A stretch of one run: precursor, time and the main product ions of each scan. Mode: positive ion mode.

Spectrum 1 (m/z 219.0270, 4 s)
| m/z | rel. int. |
|---|---|
| 88.080 | 7 |
| 90.977 | 8 |
| 98.976 | 93 |
| 100.972 | 5 |
| 105.016 | 5 |
| 107.053 | 6 |
| 116.986 | 100 |
| 119.020 | 8 |
| 128.987 | 7 |
| 134.997 | 84 |
| 158.997 | 7 |
| 159.050 | 6 |
| 177.007 | 21 |
| 177.022 | 6 |
| 200.927 | 14 |
| 219.027 | 13 |

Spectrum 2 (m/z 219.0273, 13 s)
| m/z | rel. int. |
|---|---|
| 90.977 | 7 |
| 98.976 | 98 |
| 116.986 | 100 |
| 119.019 | 14 |
| 134.997 | 72 |
| 154.107 | 4 |
| 154.932 | 5 |
| 158.997 | 8 |
| 159.014 | 8 |
| 172.942 | 8 |
| 177.007 | 25 |
| 177.023 | 7 |
| 195.017 | 5 |
| 200.926 | 19 |
| 219.024 | 15 |

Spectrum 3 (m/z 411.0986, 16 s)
| m/z | rel. int. |
|---|---|
| 129.004 | 4 |
| 143.019 | 13 |
| 155.019 | 7 |
| 161.029 | 4 |
| 167.019 | 6 |
| 173.030 | 4 |
| 185.030 | 14 |
| 189.025 | 4 |
| 197.030 | 6 |
| 203.040 | 2 |
| 215.040 | 4 |
| 227.040 | 6 |
| 231.036 | 4 |
| 245.051 | 100 |
| 249.046 | 7 |
| 257.051 | 6 |
| 263.061 | 7 |
| 275.061 | 11 |
| 293.071 | 2 |
| 305.072 | 7 |
| 365.093 | 5 |
| 411.099 | 2 |

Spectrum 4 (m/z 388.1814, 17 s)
| m/z | rel. int. |
|---|---|
| 85.029 | 7 |
| 106.074 | 7 |
| 127.039 | 10 |
| 218.945 | 10 |
| 222.898 | 9 |
| 232.927 | 10 |
| 260.956 | 9 |
| 262.916 | 9 |
| 264.909 | 10 |
| 276.921 | 8 |
| 278.888 | 8 |
| 280.888 | 10 |
| 290.873 | 24 |
| 294.828 | 14 |
| 308.884 | 33 |
| 308.916 | 11 |
| 312.839 | 57 |
| 318.869 | 98 |
| 318.932 | 8 |
| 319.869 | 14 |
| 320.831 | 7 |
| 320.916 | 11 |
| 326.820 | 8 |
| 326.925 | 8 |
| 327.826 | 31 |
| 336.840 | 54 |
| 336.880 | 14 |
| 338.925 | 10 |
| 344.828 | 7 |
| 346.824 | 100 |
| 346.893 | 28 |
| 347.824 | 9 |
| 352.836 | 8 |
| 354.852 | 8 |
| 364.834 | 29 |
| 364.906 | 9 |

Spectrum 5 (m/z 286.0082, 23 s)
| m/z | rel. int. |
|---|---|
| 75.045 | 3 |
| 84.960 | 3 |
| 93.055 | 8 |
| 98.976 | 26 |
| 116.986 | 14 |
| 134.997 | 6 |
| 141.018 | 6 |
| 174.977 | 4 |
| 216.987 | 4 |
| 226.971 | 8 |
| 234.997 | 5 |
| 244.982 | 100 |
| 262.992 | 65 |
| 263.026 | 3 |

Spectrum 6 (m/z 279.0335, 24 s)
| m/z | rel. int. |
|---|---|
| 98.976 | 36 |
| 110.976 | 3 |
| 116.986 | 19 |
| 128.986 | 3 |
| 134.997 | 7 |
| 143.019 | 2 |
| 154.942 | 5 |
| 158.997 | 69 |
| 162.994 | 2 |
| 170.997 | 9 |
| 172.954 | 8 |
| 177.007 | 38 |
| 189.008 | 11 |
| 205.005 | 5 |
| 207.018 | 3 |
| 214.963 | 4 |
| 214.989 | 28 |
| 219.018 | 11 |
| 232.966 | 3 |
| 232.999 | 100 |
| 237.028 | 6 |
| 238.004 | 2 |
| 242.949 | 5 |
| 256.015 | 7 |
| 260.960 | 12 |
| 261.046 | 4 |

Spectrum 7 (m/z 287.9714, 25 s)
| m/z | rel. int. |
|---|---|
| 85.014 | 6 |
| 98.976 | 20 |
| 101.009 | 12 |
| 103.024 | 22 |
| 115.024 | 7 |
| 116.986 | 10 |
| 119.019 | 33 |
| 142.035 | 5 |
| 143.019 | 37 |
| 145.035 | 8 |
| 157.035 | 22 |
| 158.928 | 8 |
| 159.014 | 49 |
| 160.046 | 10 |
| 161.030 | 98 |
| 172.944 | 9 |
| 175.045 | 8 |
| 177.025 | 38 |
| 179.040 | 15 |
| 185.030 | 15 |
| 187.009 | 26 |
| 190.954 | 7 |
| 200.939 | 8 |
| 201.024 | 9 |
| 202.954 | 6 |
| 203.040 | 6 |
| 205.020 | 6 |
| 218.949 | 16 |
| 228.933 | 35 |
| 229.005 | 7 |
| 246.944 | 92 |
| 246.980 | 14 |
| 247.032 | 100 |
| 264.955 | 34 |
| 264.992 | 12 |
| 265.040 | 21 |

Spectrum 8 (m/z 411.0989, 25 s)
| m/z | rel. int. |
|---|---|
| 129.003 | 4 |
| 143.019 | 14 |
| 147.014 | 3 |
| 155.019 | 10 |
| 161.030 | 4 |
| 167.019 | 7 |
| 173.030 | 5 |
| 179.019 | 2 |
| 185.030 | 15 |
| 189.025 | 4 |
| 197.030 | 7 |
| 203.040 | 3 |
| 215.040 | 3 |
| 227.040 | 8 |
| 231.035 | 4 |
| 245.051 | 100 |
| 249.046 | 7 |
| 257.051 | 5 |
| 263.061 | 7 |
| 275.061 | 11 |
| 305.072 | 7 |
| 335.083 | 2 |
| 365.093 | 6 |
| 411.098 | 3 |

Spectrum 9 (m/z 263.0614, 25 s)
| m/z | rel. int. |
|---|---|
| 98.976 | 3 |
| 101.009 | 6 |
| 116.986 | 3 |
| 119.019 | 8 |
| 131.019 | 4 |
| 132.981 | 5 |
| 143.019 | 100 |
| 150.991 | 9 |
| 155.019 | 8 |
| 156.975 | 3 |
| 161.030 | 75 |
| 167.019 | 2 |
| 173.030 | 22 |
| 177.007 | 3 |
| 185.030 | 4 |
| 191.040 | 8 |
| 198.986 | 7 |
| 203.040 | 41 |
| 216.996 | 2 |
| 221.051 | 3 |
| 244.981 | 2 |
| 263.061 | 31 |

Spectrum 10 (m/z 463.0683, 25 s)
| m/z | rel. int. |
|---|---|
| 143.020 | 3 |
| 155.019 | 4 |
| 180.975 | 63 |
| 181.020 | 4 |
| 185.030 | 4 |
| 187.019 | 5 |
| 192.976 | 5 |
| 198.986 | 100 |
| 202.024 | 4 |
| 210.985 | 16 |
| 211.029 | 4 |
| 216.998 | 8 |
| 228.997 | 13 |
| 232.034 | 9 |
| 234.986 | 5 |
| 240.932 | 3 |
| 240.996 | 56 |
| 245.051 | 23 |
| 246.053 | 3 |
| 247.051 | 3 |
| 252.997 | 9 |
| 259.007 | 12 |
| 264.993 | 4 |
| 271.007 | 3 |
| 283.004 | 41 |
| 288.956 | 3 |
| 300.959 | 3 |
| 301.013 | 60 |
| 306.972 | 3 |
| 315.054 | 5 |
| 319.019 | 12 |
| 343.030 | 3 |
| 365.104 | 4 |
| 403.052 | 9 |
| 435.032 | 3 |
| 463.068 | 13 |

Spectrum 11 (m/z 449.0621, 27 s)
| m/z | rel. int. |
|---|---|
| 106.050 | 4 |
| 112.896 | 6 |
| 120.967 | 5 |
| 138.965 | 4 |
| 150.977 | 3 |
| 166.960 | 74 |
| 166.999 | 4 |
| 178.962 | 3 |
| 180.975 | 65 |
| 184.970 | 10 |
| 185.042 | 13 |
| 189.018 | 4 |
| 192.976 | 27 |
| 196.971 | 20 |
| 203.053 | 28 |
| 208.970 | 3 |
| 210.986 | 22 |
| 222.985 | 6 |
| 226.981 | 35 |
| 231.029 | 4 |
| 234.985 | 7 |
| 240.996 | 13 |
| 252.996 | 17 |
| 261.029 | 4 |
| 268.992 | 8 |
| 283.007 | 36 |
| 287.007 | 8 |
| 295.006 | 4 |
| 313.018 | 3 |
| 315.053 | 3 |
| 329.018 | 5 |
| 365.106 | 100 |
| 381.079 | 60 |
| 388.987 | 6 |
| 403.051 | 26 |
| 406.996 | 8 |

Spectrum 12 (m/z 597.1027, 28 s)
| m/z | rel. int. |
|---|---|
| 98.976 | 7 |
| 112.896 | 23 |
| 158.997 | 10 |
| 170.997 | 31 |
| 182.997 | 8 |
| 189.007 | 10 |
| 201.008 | 15 |
| 219.018 | 15 |
| 237.028 | 11 |
| 241.005 | 10 |
| 243.018 | 25 |
| 259.015 | 10 |
| 261.029 | 100 |
| 261.054 | 8 |
| 268.985 | 25 |
| 271.014 | 7 |
| 273.029 | 14 |
| 279.040 | 15 |
| 287.010 | 59 |
| 291.039 | 13 |
| 305.021 | 27 |
| 314.980 | 12 |
| 317.021 | 8 |
| 321.050 | 28 |
| 329.022 | 52 |
| 341.021 | 19 |
| 347.031 | 22 |
| 365.106 | 10 |
| 381.071 | 20 |
| 389.041 | 14 |
| 399.081 | 8 |
| 407.053 | 16 |
| 417.049 | 98 |
| 431.054 | 8 |
| 441.092 | 10 |
| 569.106 | 13 |

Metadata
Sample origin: Psychotria insularum
Acquired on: Q Exactive
Preparation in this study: Samples incubated with metal mix (500 uM or 1 mM iron) and analysed by LC-MS/MS on a Q Exactive.
Material: leaf extract
Dose: 1 mM
Treatment: metal mix with iron, 1 mM
Dataset: 10142020 Fe binding compounds
Tags: psychotria insularum, leaf extract, iron-binding, flavonol glycosides
